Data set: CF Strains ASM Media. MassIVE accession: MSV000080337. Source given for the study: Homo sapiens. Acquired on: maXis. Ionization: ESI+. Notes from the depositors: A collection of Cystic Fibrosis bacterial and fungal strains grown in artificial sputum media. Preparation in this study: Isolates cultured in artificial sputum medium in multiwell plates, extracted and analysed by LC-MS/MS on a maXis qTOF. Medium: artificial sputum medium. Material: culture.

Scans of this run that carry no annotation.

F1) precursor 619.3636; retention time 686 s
#MZ	Rel. Int.
619.3633	1000
616.5897	273
574.3828	269
573.3598	240
540.9794	229
540.0027	440
475.7729	255
350.9314	218
331.9577	207
330.9408	276
321.2455	215
282.2766	273
269.2550	225
119.0883	222

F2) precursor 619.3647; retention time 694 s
#MZ	Rel. Int.
619.3676	1000
617.4045	172
573.3695	284
560.3881	196
558.0090	292
540.0083	316
503.4225	172
449.2736	187
398.2683	196
312.2907	172
264.2657	412
174.0153	202
157.9923	196
124.1208	211

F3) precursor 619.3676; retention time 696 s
#MZ	Rel. Int.
619.3683	1000
616.5791	175
573.3727	221
560.3842	133
551.0309	124
540.0028	239
515.3254	124
480.1884	143
457.9901	147
291.9330	156
264.2693	425
218.9795	152
107.9679	136
102.0329	172

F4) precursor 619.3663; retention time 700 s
#MZ	Rel. Int.
619.3664	1000
584.3998	270
540.0095	815
529.9537	270
476.0114	320
447.2877	315
397.2262	275
324.2667	288
282.2834	428
277.9152	261
269.9307	288
264.2685	527
259.1711	293
205.0050	261

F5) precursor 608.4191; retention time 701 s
#MZ	Rel. Int.
608.4183	1000
605.3894	137
594.5396	63
502.9282	99
472.2845	64
264.2681	90
244.0627	55
208.1334	72
207.1023	60
197.0825	60
176.0669	57
121.1121	90
115.0791	58
97.1043	68

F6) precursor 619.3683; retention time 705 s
#MZ	Rel. Int.
619.3736	1000
617.4096	225
616.6016	212
573.3462	239
478.0211	229
477.9840	191
419.4044	201
341.2866	229
316.2942	201
265.2706	334
264.2758	321
212.9442	273
123.0447	252
106.9478	212

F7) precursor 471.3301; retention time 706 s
#MZ	Rel. Int.
471.3286	1000
469.3949	161
469.3153	138
457.2645	132
426.3172	122
381.8243	166
325.2627	151
297.3515	132
287.1777	125
261.0691	179
226.1919	138
220.0959	174
192.9354	132
171.0157	127

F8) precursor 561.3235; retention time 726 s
#MZ	Rel. Int.
561.3229	1000
559.5129	333
559.3890	723
515.3088	238
388.9807	144
347.2503	147
328.9291	158
327.3331	144
309.1721	172
285.2666	158
271.1596	144
198.1161	144
165.9250	144
90.0125	163

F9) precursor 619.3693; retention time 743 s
#MZ	Rel. Int.
619.3715	1000
617.4647	204
617.4005	207
573.3619	353
572.6334	265
559.0909	247
529.3498	207
327.9677	207
287.1199	236
282.2729	353
239.0885	222
185.1167	211
177.0707	207
172.9761	302

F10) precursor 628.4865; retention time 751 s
#MZ	Rel. Int.
562.5131	148
561.5033	668
560.5743	93
560.4985	1000
560.4352	88
558.4652	81
513.3998	70
504.0026	82
417.8629	70
319.2423	68
275.1514	78
179.0998	72
149.1109	99
108.0917	82

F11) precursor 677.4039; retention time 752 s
#MZ	Rel. Int.
677.4087	429
674.4853	150
562.5068	179
561.5040	342
560.5936	189
560.4990	1000
551.3196	176
424.8853	163
407.2804	182
385.9092	147
340.3653	171
337.1457	179
282.2730	137
215.1603	158

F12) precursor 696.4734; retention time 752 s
#MZ	Rel. Int.
693.2404	113
644.3094	113
562.5020	169
561.5017	575
560.5558	213
560.4976	1000
438.1525	102
397.4001	102
387.2733	109
313.1942	108
203.1221	102
200.1020	102
175.1354	138
157.1190	104

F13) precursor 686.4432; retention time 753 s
#MZ	Rel. Int.
683.5372	176
616.9743	81
615.0107	89
585.4750	111
562.5074	267
561.5740	87
561.5011	481
560.4987	1000
465.2853	82
367.0191	89
317.2010	187
281.2417	98
262.2163	82
261.1648	111

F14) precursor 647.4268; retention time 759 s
#MZ	Rel. Int.
647.4246	296
645.4153	94
632.6268	99
612.5887	94
561.5085	135
560.5020	149
540.3644	107
282.2768	320
265.2721	180
264.2658	1000
252.2689	91
239.0976	111
144.1048	103
93.0745	134

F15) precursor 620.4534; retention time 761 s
#MZ	Rel. Int.
562.5170	248
560.4983	1000
558.0564	229
413.9823	229
395.2432	244
292.9183	244
282.2731	450
269.9400	305
265.2685	294
264.2652	755
247.9315	401
230.1370	252
167.0767	225
122.0566	240

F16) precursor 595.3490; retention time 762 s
#MZ	Rel. Int.
593.5954	222
592.5668	202
576.5786	175
539.3940	193
537.3918	1000
399.2338	128
355.2983	128
309.1692	171
282.2788	211
265.2775	142
264.2675	845
202.9978	130
104.0771	146
98.0724	139

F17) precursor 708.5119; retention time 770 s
#MZ	Rel. Int.
665.4464	244
664.4603	215
663.4530	665
642.5061	160
609.4111	175
608.4006	483
607.3920	1000
552.3287	447
551.3322	708
511.4843	170
495.2671	464
429.2780	165
423.2614	194
413.7943	170

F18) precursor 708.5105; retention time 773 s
#MZ	Rel. Int.
687.4739	158
665.4582	99
664.4551	246
663.4536	813
609.3918	139
608.3951	258
607.3893	1000
553.3329	160
552.3333	382
551.3281	815
497.2746	95
496.2665	150
495.2653	514
465.6935	81

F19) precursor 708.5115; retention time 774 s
#MZ	Rel. Int.
664.4526	325
663.4499	537
609.3896	98
608.3976	304
607.3895	1000
553.3333	110
552.3315	254
551.3253	741
497.2678	78
496.2699	214
495.3232	76
495.2654	396
440.2106	77
439.2048	127

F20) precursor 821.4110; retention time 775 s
#MZ	Rel. Int.
703.4373	108
701.4000	172
687.4309	110
686.5527	118
686.4409	709
685.4984	202
685.4367	1000
537.2177	110
431.9874	114
367.2751	118
162.1066	151
160.0714	153
157.1740	108
157.1316	112

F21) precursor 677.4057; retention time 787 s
#MZ	Rel. Int.
677.4045	126
664.4525	300
663.4552	698
619.3434	73
608.3958	266
607.3914	859
552.3361	231
551.3267	1000
496.2663	188
495.2653	796
439.2054	188
383.1296	82
361.1638	61
232.9110	61

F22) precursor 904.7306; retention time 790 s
#MZ	Rel. Int.
686.4433	114
664.4615	202
663.4462	320
608.4005	140
607.3851	208
551.3304	138
244.2937	116
243.2880	443
242.2848	1000
242.0947	123
216.9292	128
158.9684	118
140.0650	116
135.0018	112

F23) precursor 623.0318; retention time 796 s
#MZ	Rel. Int.
623.0310	1000
574.0753	197
540.0042	756
489.4760	188
477.9818	268
475.9874	349
455.9879	339
433.0125	191
413.9788	253
379.9619	207
289.9410	213
264.2694	201
168.1371	191
123.0029	222

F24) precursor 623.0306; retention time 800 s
#MZ	Rel. Int.
623.0328	661
540.0069	1000
477.9886	705
457.9748	425
415.9803	541
413.9789	546
398.9716	314
393.9721	459
391.9904	299
352.9417	299
331.9518	512
328.9695	367
285.7844	295
264.2635	323

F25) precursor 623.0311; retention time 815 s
#MZ	Rel. Int.
623.0295	1000
558.0161	193
541.0091	178
540.0071	679
477.9887	399
475.9897	230
457.9958	141
455.9898	236
415.9713	141
393.9706	211
331.9578	163
290.9233	136
232.9229	155
207.0049	140

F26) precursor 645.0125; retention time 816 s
#MZ	Rel. Int.
633.1718	725
631.6221	838
524.8040	725
516.2731	750
496.0153	762
491.4745	750
426.8423	800
308.9661	725
307.9258	712
250.9897	712
238.8702	700
236.8988	1000
190.0387	850
168.8596	812
